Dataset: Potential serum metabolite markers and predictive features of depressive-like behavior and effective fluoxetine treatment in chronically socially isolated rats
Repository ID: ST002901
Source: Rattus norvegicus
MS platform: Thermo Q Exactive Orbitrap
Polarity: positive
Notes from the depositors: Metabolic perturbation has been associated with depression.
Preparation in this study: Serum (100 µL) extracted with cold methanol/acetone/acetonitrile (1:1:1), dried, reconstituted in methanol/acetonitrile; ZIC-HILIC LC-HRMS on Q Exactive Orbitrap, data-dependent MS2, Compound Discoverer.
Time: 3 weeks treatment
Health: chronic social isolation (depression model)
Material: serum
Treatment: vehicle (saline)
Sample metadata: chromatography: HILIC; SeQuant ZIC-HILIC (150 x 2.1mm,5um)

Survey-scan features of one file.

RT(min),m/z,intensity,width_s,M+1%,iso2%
16.54,292.1969,9.9e4,16,-,-
16.54,857.1251,9.7e4,16,-,-
16.54,155.9736,9.4e4,20,-,-
16.54,74.0230,8.3e4,36,-,-
16.54,157.0058,8.2e4,16,-,-
16.54,137.9871,7.7e4,20,-,-
16.54,113.9632,7.5e4,20,-,-
16.54,83.0400,7.2e4,43,-,-
16.54,152.9946,7.2e4,30,-,-
16.54,75.0754,6.7e4,10,-,-
16.54,85.0605,6.3e4,20,-,-
16.54,180.0735,6.1e4,16,-,-
16.54,83.0798,5.4e4,36,-,-
16.54,213.0745,4.9e4,13,-,-
16.54,235.0893,3.8e4,33,-,-
16.60,204.1338,4.4e5,10,-,-
16.60,72.0807,4.1e5,30,-,-
16.60,252.1335,2.3e5,13,-,-
16.60,545.3230,9.9e4,16,-,-
16.60,174.1121,4.2e4,26,-,-
16.60,376.3202,2.7e4,33,-,-
16.60,105.0697,2.2e4,26,-,-
16.65,132.1017,1.7e6,20,-,-
16.65,126.1024,1.0e6,13,-,-
16.65,153.0656,9.1e5,13,-,-
16.65,171.0898,4.6e5,13,-,-
16.65,109.0758,3.8e5,13,-,-
16.65,125.0707,2.6e5,17,-,-
16.65,213.1204,2.1e5,10,-,-
16.65,337.1705,1.6e5,23,-,-
16.65,128.1068,1.4e5,26,-,-
16.65,214.6466,1.2e5,13,-,-
16.65,135.0551,9.9e4,13,-,-
16.65,274.1865,8.7e4,23,-,-
16.65,146.1172,8.1e4,10,-,-
16.65,238.1113,6.1e4,13,-,-
16.65,77.0911,2.9e4,30,-,-
16.71,88.0755,9.8e5,23,4,-
16.71,139.0177,5.5e4,99,-,-
16.71,171.0762,3.1e4,60,-,-
16.71,318.1286,2.0e4,27,-,-
16.76,302.1338,1.6e6,13,-,-
16.76,209.1280,8.7e5,13,-,-
16.76,221.1491,6.9e5,13,-,-
16.76,380.2549,2.7e4,26,-,-
16.82,179.1280,1.1e6,17,19,-
16.82,357.2485,6.0e5,13,17,-
16.82,242.6414,4.1e5,17,23,-
16.82,178.0583,5.8e4,27,-,-
16.82,518.3203,3.6e4,60,-,-
16.87,191.0763,1.2e6,17,6,-
16.87,293.2174,1.0e6,13,11,-
16.87,112.0755,6.6e5,17,-,-
16.87,227.1132,6.4e5,13,-,-
16.87,154.1232,4.0e5,23,-,-
16.87,102.0912,4.0e5,26,-,-
16.87,101.1072,3.5e5,17,-,-
16.87,60.0446,2.6e5,20,-,-
16.87,524.3699,2.5e5,40,-,-
16.87,369.2485,2.4e5,17,17,-
16.87,67.0417,2.2e5,36,-,-
16.87,276.1909,2.1e5,10,-,-
16.87,136.0997,2.0e5,13,-,-
16.87,185.6298,1.1e5,13,-,-
16.87,399.1431,1.1e5,20,-,-
16.87,85.0653,9.1e4,20,-,-
16.87,67.0543,8.3e4,10,-,-
16.87,315.1868,7.7e4,13,-,-
16.87,152.0702,6.8e4,66,-,-
16.87,527.2491,6.7e4,13,-,-
16.87,138.0912,6.6e4,632,-,-
16.87,499.2501,6.3e4,10,-,-
16.87,301.2315,6.3e4,13,-,-
16.87,477.2691,6.2e4,13,-,-
16.87,537.2048,5.9e4,13,-,-
16.87,85.0770,5.9e4,23,-,-
16.87,159.1124,5.7e4,30,-,-
16.87,493.2421,5.6e4,13,-,-
16.87,337.1811,5.6e4,17,-,-
16.87,759.5695,5.4e4,46,48,-
16.87,160.0755,4.5e4,56,-,-
16.87,212.0946,4.0e4,13,-,-
16.87,182.0091,3.6e4,63,-,-
16.87,128.0816,3.4e4,136,-,-
16.93,169.0944,6.7e5,17,-,-
16.93,147.1204,6.6e5,17,-,-
16.93,130.0901,4.7e5,13,-,-
16.93,90.0944,3.7e5,17,-,-
16.93,130.0927,3.0e5,13,-,-
16.93,347.1367,3.0e5,17,-,-
16.93,359.1631,2.5e5,17,-,-
16.93,247.0368,2.4e5,17,-,-
16.93,147.1321,2.1e5,13,-,-
16.93,111.0915,1.8e5,20,-,-
16.93,137.1160,1.3e5,13,-,-
16.93,147.0935,1.2e5,13,-,-
16.93,154.1297,1.2e5,13,-,-
16.93,130.1025,1.1e5,17,-,-
16.93,147.1257,9.0e4,13,-,-
16.93,369.1182,7.7e4,20,-,-
